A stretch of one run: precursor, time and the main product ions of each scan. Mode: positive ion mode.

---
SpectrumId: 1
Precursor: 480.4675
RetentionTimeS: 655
mz: [127.1507,175.9569,226.9568,228.2700,231.0945,254.2784,256.2593,307.2127,363.8757,423.3146,440.1940,441.2947,442.3018,478.5364]
intensity: [145,137,156,134,131,128,142,153,128,117,150,999,380,128]

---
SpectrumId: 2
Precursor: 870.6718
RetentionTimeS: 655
mz: [226.9518,352.8898,362.9244,385.2307,430.9118,438.5026,439.5034,441.2964,442.3030,454.4990,455.3117,455.3656,455.5033,456.3120]
intensity: [399,95,109,97,121,751,219,725,226,123,999,100,127,368]

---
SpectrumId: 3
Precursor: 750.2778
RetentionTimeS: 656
mz: [158.9629,226.9509,683.3973,683.4385,693.3551,695.3322,707.9113,709.3790,710.3829,711.3821,712.3836,746.8436,747.5197,747.8464]
intensity: [132,125,115,205,105,115,103,999,548,416,189,99,110,169]

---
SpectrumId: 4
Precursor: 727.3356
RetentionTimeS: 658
mz: [223.0552,226.9528,252.8734,252.9828,346.7936,354.8901,454.8460,524.8336,592.8174,596.3036,657.3660,661.4619,685.4334,723.5000]
intensity: [182,999,265,178,178,189,174,329,265,197,189,189,344,182]

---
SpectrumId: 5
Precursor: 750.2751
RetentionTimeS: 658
mz: [199.0953,265.9555,362.1023,456.3198,683.4364,694.3530,695.3470,709.3806,710.3824,711.3812,712.3801,713.3777,746.8480,747.8503]
intensity: [75,106,67,62,86,66,114,999,476,603,204,131,172,221]

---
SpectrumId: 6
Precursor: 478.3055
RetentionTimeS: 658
mz: [102.0914,174.9372,237.1181,242.9238,256.3000,270.7610,337.1552,339.0177,405.3828,434.2736,441.2962,459.3904,475.4878,475.7924]
intensity: [416,479,468,500,853,489,448,531,479,520,999,468,593,978]

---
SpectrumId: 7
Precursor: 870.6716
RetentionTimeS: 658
mz: [226.9509,262.9618,294.9415,336.9469,430.9182,438.5031,439.5034,441.2960,442.3016,454.5532,455.3122,455.4956,456.3146,457.3165]
intensity: [384,59,60,51,83,999,168,395,157,51,526,76,184,57]

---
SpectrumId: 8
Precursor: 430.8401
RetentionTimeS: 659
mz: [141.0053,141.1629,149.0232,158.9639,226.9527,228.9639,293.1768,294.9409,307.1993,397.2373,415.2496,429.1669,429.2799,429.3154]
intensity: [34,36,128,256,999,34,49,84,56,41,62,72,87,190]

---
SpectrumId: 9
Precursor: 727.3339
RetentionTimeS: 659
mz: [103.0709,158.9623,215.0260,226.9486,265.1217,311.2940,320.8681,390.3105,483.8984,522.8401,524.8389,548.8673,616.3699,685.4452]
intensity: [620,645,734,999,607,595,607,772,595,607,695,658,632,670]

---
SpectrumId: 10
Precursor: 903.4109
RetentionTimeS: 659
mz: [226.9504,291.2376,294.9430,362.9297,430.9160,471.2917,472.2887,493.2621,553.2232,566.8865,575.2576,622.2910,661.3004,770.8585]
intensity: [999,160,160,266,173,178,213,180,286,198,251,164,222,182]

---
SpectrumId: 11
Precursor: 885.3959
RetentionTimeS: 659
mz: [158.9641,454.4978,455.3120,455.5012,456.3169,457.3167,487.2458,494.5664,515.2386,547.2701,548.2714,575.2653,576.2684,607.2577]
intensity: [49,150,999,56,211,56,54,76,46,199,102,427,196,40]

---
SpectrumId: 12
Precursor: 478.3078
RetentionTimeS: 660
mz: [149.0308,165.0954,171.0083,174.1062,215.0523,242.2881,271.1177,305.1601,337.1548,398.8494,441.2970,441.7578,453.8317,476.3225]
intensity: [552,529,552,705,564,635,505,564,552,564,999,540,552,529]

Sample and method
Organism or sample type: Cyanobacteria
MS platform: maXis
Preparation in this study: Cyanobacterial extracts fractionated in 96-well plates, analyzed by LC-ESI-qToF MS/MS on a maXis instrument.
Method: LC-ESI-qToF MS/MS, maXis
Project: Cyanobacteria
